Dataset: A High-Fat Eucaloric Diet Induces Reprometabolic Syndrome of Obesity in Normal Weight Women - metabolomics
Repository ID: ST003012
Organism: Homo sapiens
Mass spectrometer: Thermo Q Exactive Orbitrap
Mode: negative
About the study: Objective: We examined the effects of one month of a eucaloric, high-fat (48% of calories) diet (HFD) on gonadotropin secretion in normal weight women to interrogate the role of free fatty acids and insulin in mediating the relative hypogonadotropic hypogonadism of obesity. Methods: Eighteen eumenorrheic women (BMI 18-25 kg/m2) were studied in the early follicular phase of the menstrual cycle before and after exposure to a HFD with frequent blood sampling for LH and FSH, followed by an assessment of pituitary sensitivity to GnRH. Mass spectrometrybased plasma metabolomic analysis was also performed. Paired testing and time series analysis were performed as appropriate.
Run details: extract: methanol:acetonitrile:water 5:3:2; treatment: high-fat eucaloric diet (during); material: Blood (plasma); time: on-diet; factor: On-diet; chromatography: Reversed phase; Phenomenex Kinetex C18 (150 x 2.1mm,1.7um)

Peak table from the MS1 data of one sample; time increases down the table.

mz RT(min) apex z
185.046 4.11 3.3e4 -
198.905 4.11 2.8e4 -
243.100 4.11 2.7e4 -
108.038 4.11 2.7e4 -
77.013 4.11 2.6e4 -
170.046 4.11 2.5e4 -
247.886 4.11 2.3e4 -
231.089 4.11 2.2e4 -
174.946 4.12 3.5e5 -
175.062 4.12 2.1e5 -
196.894 4.12 9.0e4 -
339.797 4.12 9.0e4 -
336.796 4.12 7.6e4 -
210.921 4.12 7.5e4 -
342.799 4.12 7.4e4 -
288.899 4.12 7.3e4 -
98.043 4.12 6.0e4 -
202.903 4.12 4.3e4 -
196.910 4.12 3.3e4 -
117.931 4.12 3.1e4 -
226.073 4.12 2.8e4 -
215.094 4.12 2.6e4 -
218.105 4.12 2.6e4 -
337.797 4.13 1.3e5 -
199.073 4.13 3.0e4 -
186.067 4.13 2.6e4 -
286.998 4.14 3.9e4 -
170.978 4.14 3.2e4 -
220.084 4.14 3.2e4 -
192.965 4.14 2.4e4 -
88.987 4.14 2.1e5 -
334.798 4.14 1.2e5 -
191.019 4.14 7.5e4 -
135.038 4.14 3.9e4 -
99.055 4.14 3.3e4 -
341.796 4.14 3.0e4 -
133.922 4.14 2.8e4 -
206.068 4.14 2.7e4 -
69.016 4.15 3.9e4 -
246.888 4.15 3.6e4 -
168.910 4.15 2.9e4 -
196.905 4.16 5.1e4 -
201.904 4.16 2.8e4 -
240.871 4.17 3.0e5 -
238.870 4.17 2.3e5 -
209.961 4.17 7.5e4 -
108.044 4.17 5.7e4 -
137.054 4.17 5.4e4 -
204.904 4.17 5.4e4 -
158.035 4.17 5.3e4 -
212.937 4.17 3.9e4 -
123.030 4.17 3.6e4 -
145.040 4.17 3.0e4 -
111.038 4.17 3.0e4 -
113.059 4.17 2.9e4 -
130.050 4.17 2.3e4 -
140.045 4.17 2.7e5 -
137.034 4.17 2.4e5 -
127.050 4.17 2.2e5 -
152.046 4.17 2.0e5 -
166.061 4.17 1.8e5 -
119.024 4.17 1.8e5 -
139.050 4.17 1.8e5 -
98.035 4.17 1.7e5 -
160.051 4.17 1.7e5 -
135.055 4.17 1.6e5 -
111.055 4.17 1.5e5 -
154.061 4.17 1.4e5 -
94.028 4.17 1.3e5 -
112.039 4.17 1.2e5 -
193.073 4.17 1.1e5 -
169.061 4.17 1.1e5 -
120.019 4.17 1.0e5 -
151.061 4.17 9.5e4 -
179.057 4.17 9.2e4 -
90.008 4.17 8.6e4 -
84.019 4.17 8.3e4 -
112.050 4.17 8.3e4 -
66.008 4.17 7.1e4 -
168.077 4.17 7.0e4 -
85.039 4.17 6.2e4 -
192.077 4.17 6.2e4 -
149.035 4.17 6.2e4 -
167.057 4.17 5.7e4 -
181.072 4.17 5.3e4 -
190.062 4.17 5.1e4 -
153.066 4.17 5.0e4 -
203.057 4.17 4.9e4 -
172.051 4.17 4.6e4 -
217.073 4.17 4.4e4 -
142.061 4.17 4.3e4 -
167.045 4.17 3.7e4 -
208.072 4.17 3.6e4 -
199.062 4.17 3.6e4 -
178.950 4.17 3.4e4 -
178.073 4.17 3.3e4 -
223.083 4.17 3.3e4 -
92.013 4.17 3.0e4 -
189.041 4.17 3.0e4 -
149.071 4.17 2.7e4 -
183.077 4.17 2.5e4 -
158.892 4.18 3.4e5 -
178.061 4.18 1.7e5 -
239.871 4.18 1.2e5 -
137.046 4.18 1.1e5 -
147.030 4.18 5.8e4 -
165.041 4.18 5.0e4 -
139.061 4.18 4.8e4 -
132.019 4.18 4.5e4 -
207.088 4.18 4.4e4 -
162.030 4.18 4.3e4 -
194.057 4.18 4.3e4 -
177.041 4.18 4.2e4 -
169.908 4.18 4.0e4 -
232.084 4.18 3.6e4 -
96.044 4.18 3.1e4 -
218.068 4.18 3.0e4 -
136.039 4.18 2.7e4 -
195.088 4.18 2.5e4 -
164.895 4.19 3.3e5 -
161.893 4.19 3.3e5 -
237.871 4.19 2.3e5 -
234.872 4.19 2.0e5 -
236.870 4.19 1.3e5 -
242.873 4.19 1.3e5 -
223.977 4.19 1.2e5 -
144.998 4.19 1.2e5 -
117.020 4.19 7.0e4 -
84.021 4.19 4.8e4 -
176.057 4.19 4.2e4 -
213.078 4.19 3.7e4 -
182.961 4.19 3.6e4 -
212.917 4.19 3.3e4 -
221.068 4.19 3.0e4 -
151.070 4.19 3.0e4 -
244.084 4.19 2.9e4 -
135.019 4.20 1.1e5 -
124.039 4.20 5.0e4 -
230.068 4.20 3.1e4 -
214.933 4.20 2.7e4 -
314.916 4.21 1.9e4 -
206.906 4.21 1.7e4 -
122.024 4.22 4.4e4 -
159.978 4.22 3.1e4 -
146.046 4.22 2.5e4 -
206.068 4.22 2.3e4 -
195.981 4.22 2.2e4 -
195.052 4.22 2.2e4 -
156.077 4.22 1.8e4 -
129.003 4.22 1.7e4 -
194.981 4.22 1.4e5 -
159.014 4.22 1.0e5 -
152.970 4.22 7.4e4 -
130.982 4.22 7.1e4 -
255.949 4.22 3.4e4 -
256.946 4.22 3.4e4 -
184.903 4.22 2.0e4 -
155.056 4.22 1.9e4 -
66.016 4.22 1.8e4 -
180.965 4.23 1.3e5 -
210.958 4.23 9.4e4 -
241.933 4.23 4.1e4 -
272.959 4.23 4.0e4 -
131.045 4.24 2.8e4 -
254.949 4.25 1.7e5 -
134.959 4.25 1.3e5 -
237.992 4.25 7.1e4 -
230.948 4.25 3.3e4 -
184.072 4.25 3.1e4 -
276.897 4.25 2.4e4 -
181.966 4.25 2.3e4 -
207.052 4.25 2.2e4 -
258.923 4.25 2.2e4 -
230.909 4.25 2.1e4 -
256.866 4.25 2.0e4 -
138.909 4.25 2.0e4 -
192.964 4.25 2.0e4 -
121.003 4.25 2.6e4 -
117.003 4.26 4.6e4 -
156.908 4.26 2.4e4 -
114.055 4.26 1.6e4 -
198.918 4.27 2.8e4 -
156.077 4.27 1.8e4 -
144.029 4.27 1.7e4 -
181.061 4.27 1.5e4 -
116.934 4.27 2.1e4 -
341.796 4.27 1.6e4 -
208.940 4.28 1.8e4 -
232.869 4.29 2.1e4 -
198.905 4.30 2.5e4 -
158.056 4.30 2.4e4 -
134.896 4.30 2.3e4 -
100.925 4.30 1.6e4 -
258.944 4.31 3.6e4 -
260.902 4.31 2.5e4 -
156.066 4.31 2.0e4 -
135.944 4.31 1.5e4 -
146.960 4.32 1.4e5 -
238.954 4.32 6.8e4 -
132.981 4.32 5.6e4 -
